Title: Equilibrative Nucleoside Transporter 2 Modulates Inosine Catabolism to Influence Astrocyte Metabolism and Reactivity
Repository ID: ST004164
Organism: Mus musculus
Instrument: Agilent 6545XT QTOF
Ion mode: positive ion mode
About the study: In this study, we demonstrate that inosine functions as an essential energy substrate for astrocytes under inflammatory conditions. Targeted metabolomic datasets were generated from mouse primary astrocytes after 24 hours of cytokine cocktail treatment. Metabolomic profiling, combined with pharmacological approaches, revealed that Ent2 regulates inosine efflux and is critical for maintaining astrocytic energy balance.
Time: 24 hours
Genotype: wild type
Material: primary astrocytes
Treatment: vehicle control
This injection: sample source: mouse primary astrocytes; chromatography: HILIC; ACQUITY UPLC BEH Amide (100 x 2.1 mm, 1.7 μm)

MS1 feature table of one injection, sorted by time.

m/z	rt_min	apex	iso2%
408.178	5.91	3.9e2	-
226.107	5.91	2.9e2	-
182.081	5.91	7.8e2	-
82.998	5.91	3.2e2	-
85.065	5.91	3.0e2	-
97.065	5.92	1.2e3	-
405.009	5.92	6.0e2	-
128.070	5.92	5.2e2	-
112.076	5.92	3.5e2	-
589.919	5.92	2.9e2	-
712.189	5.93	8.2e2	-
258.110	5.93	7.3e2	-
111.080	5.93	6.9e2	-
304.066	5.94	6.4e2	-
127.075	5.94	3.8e2	-
322.076	5.95	1.0e3	-
130.050	5.95	5.1e2	-
156.139	5.95	2.5e2	-
109.051	5.96	3.7e2	-
121.064	5.96	3.3e2	-
143.117	5.96	3.1e2	-
137.097	5.98	3.8e2	-
142.947	5.99	3.9e2	-
251.982	6.01	4.6e2	-
79.054	6.01	4.6e2	-
132.077	6.02	3.7e2	-
139.095	6.02	3.5e2	-
421.328	6.02	3.3e2	-
359.123	6.02	2.8e2	-
88.076	6.03	5.2e2	-
98.060	6.03	4.5e2	-
165.054	6.03	4.4e2	-
200.094	6.03	3.7e2	-
127.098	6.04	3.7e2	-
121.040	6.05	3.7e2	-
437.302	6.05	3.7e2	-
196.877	6.06	6.1e2	-
133.098	6.06	5.4e2	-
115.087	6.06	4.2e2	-
152.057	6.06	3.1e2	-
444.030	6.06	1.1e3	-
114.103	6.06	7.2e2	-
131.129	6.06	4.7e2	-
438.116	6.07	4.9e2	-
137.097	6.07	3.8e2	-
119.087	6.08	3.5e2	-
218.859	6.08	2.8e2	-
124.086	6.08	2.8e2	-
157.108	6.08	2.3e2	-
112.088	6.09	4.8e2	-
110.071	6.10	1.1e3	-
180.904	6.10	6.1e2	-
288.288	6.10	2.7e2	-
144.927	6.11	4.2e2	-
144.113	6.12	4.1e2	-
250.987	6.12	3.9e2	-
140.126	6.12	3.1e2	-
170.117	6.12	2.6e2	-
160.901	6.13	6.2e2	-
437.097	6.13	4.4e2	-
164.929	6.13	4.2e2	-
107.086	6.14	4.2e2	-
95.060	6.14	3.9e2	-
429.239	6.14	3.1e2	-
506.955	6.16	1.1e3	-
544.911	6.16	5.7e2	-
98.975	6.16	4.8e2	-
528.937	6.16	4.6e2	-
123.117	6.16	3.3e2	-
522.930	6.16	8.0e2	-
155.108	6.16	2.4e2	-
556.136	6.17	5.4e2	-
157.169	6.17	3.5e2	-
111.080	6.19	5.6e2	-
123.055	6.19	4.5e2	-
205.035	6.19	4.3e2	-
183.102	6.19	3.2e2	-
81.913	6.20	6.5e2	-
258.110	6.20	5.8e2	-
421.328	6.20	3.3e2	-
744.080	6.21	1.2e3	-
935.970	6.21	1.1e3	-
307.082	6.21	1.1e3	-
673.095	6.21	1.0e3	-
669.076	6.21	8.9e2	-
84.045	6.21	8.4e2	-
130.050	6.21	6.7e2	-
484.116	6.21	6.6e2	-
624.316	6.21	5.6e2	-
671.072	6.21	4.2e2	-
212.095	6.21	4.1e2	-
206.056	6.21	3.2e2	-
154.086	6.21	3.4e2	-
657.121	6.22	9.9e2	-
166.062	6.22	3.8e2	-
430.160	6.22	3.5e2	-
695.076	6.22	3.3e2	-
375.098	6.23	8.7e2	-
359.123	6.23	5.2e2	-
337.142	6.23	4.2e2	-
235.060	6.23	4.0e2	-
391.284	6.23	2.7e2	-
143.154	6.24	4.9e2	-
109.064	6.25	5.4e2	-
180.998	6.25	4.9e2	-
281.048	6.25	3.7e2	-
99.099	6.25	3.6e2	-
103.955	6.26	8.4e2	-
115.076	6.26	4.4e2	-
301.152	6.26	9.9e2	-
73.085	6.27	3.7e2	-
172.181	6.27	2.6e2	-
196.877	6.28	4.2e2	-
463.317	6.29	3.3e2	-
128.126	6.29	3.3e2	-
137.097	6.30	3.8e2	-
139.094	6.30	3.5e2	-
124.086	6.31	3.7e2	-
105.954	6.31	3.6e2	-
121.040	6.31	3.4e2	-
101.060	6.32	5.2e2	-
629.243	6.32	3.6e2	-
429.239	6.32	3.5e2	-
483.990	6.34	1.2e3	-
123.117	6.34	3.2e2	-
180.904	6.35	5.9e2	-
505.971	6.35	4.5e2	-
164.929	6.35	4.3e2	-
437.301	6.35	3.0e2	-
85.065	6.36	5.0e2	-
130.142	6.36	4.1e2	-
112.076	6.36	4.4e2	-
391.284	6.36	2.2e2	-
82.065	6.37	1.1e3	-
131.089	6.37	4.4e2	-
142.947	6.38	3.9e2	-
102.091	6.38	3.6e2	-
95.024	6.38	3.2e2	-
246.155	6.40	5.1e2	-
154.086	6.40	3.3e2	-
73.084	6.40	3.2e2	-
251.982	6.41	3.8e2	-
463.317	6.41	2.7e2	-
56.049	6.42	3.4e2	-
195.138	6.43	3.6e2	-
121.040	6.43	3.0e2	-
561.952	6.46	5.9e2	-
98.975	6.46	5.6e2	-
108.080	6.46	4.0e2	-
132.076	6.46	3.9e2	-
583.932	6.46	3.9e2	-
205.035	6.46	3.0e2	-
545.978	6.47	1.1e3	-
567.959	6.47	3.8e2	-
95.060	6.48	3.2e2	-
123.117	6.50	4.2e2	-
212.094	6.50	2.9e2	-
124.076	6.51	5.4e2	-
140.056	6.52	3.9e2	-
124.086	6.52	3.3e2	-
142.122	6.53	2.9e2	-
288.288	6.54	3.3e2	-
107.086	6.54	3.0e2	-
143.117	6.54	2.8e2	-
113.046	6.55	5.0e2	-
125.071	6.55	3.7e2	-
165.054	6.55	3.6e2	-
121.040	6.56	4.3e2	-
142.142	6.56	2.4e2	-
171.149	6.56	1.0e3	-
119.087	6.56	3.9e2	-
391.284	6.56	2.9e2	-
484.275	6.58	9.6e2	-
111.080	6.58	5.9e2	-
429.240	6.59	2.6e2	-
463.316	6.61	2.6e2	-
154.086	6.61	2.4e2	-
183.102	6.61	2.5e2	-
128.125	6.62	2.8e2	-
103.086	6.63	6.9e2	-
202.106	6.63	2.8e2	-
105.954	6.64	3.1e2	-
434.261	6.65	3.5e2	-
139.094	6.66	2.7e2	-
129.102	6.66	5.1e2	-
115.076	6.67	4.0e2	-
112.051	6.67	4.0e2	-
108.080	6.67	3.5e2	-
195.122	6.69	3.5e2	-
111.080	6.71	5.5e2	-
142.122	6.71	4.1e2	-
137.097	6.71	3.2e2	-
55.054	6.72	4.8e2	-
210.196	6.72	3.0e2	-
128.126	6.73	3.2e2	-
109.064	6.76	4.9e2	-
123.055	6.76	3.8e2	-
146.107	6.77	3.7e2	-
160.901	6.78	9.8e2	-
139.095	6.80	3.1e2	-
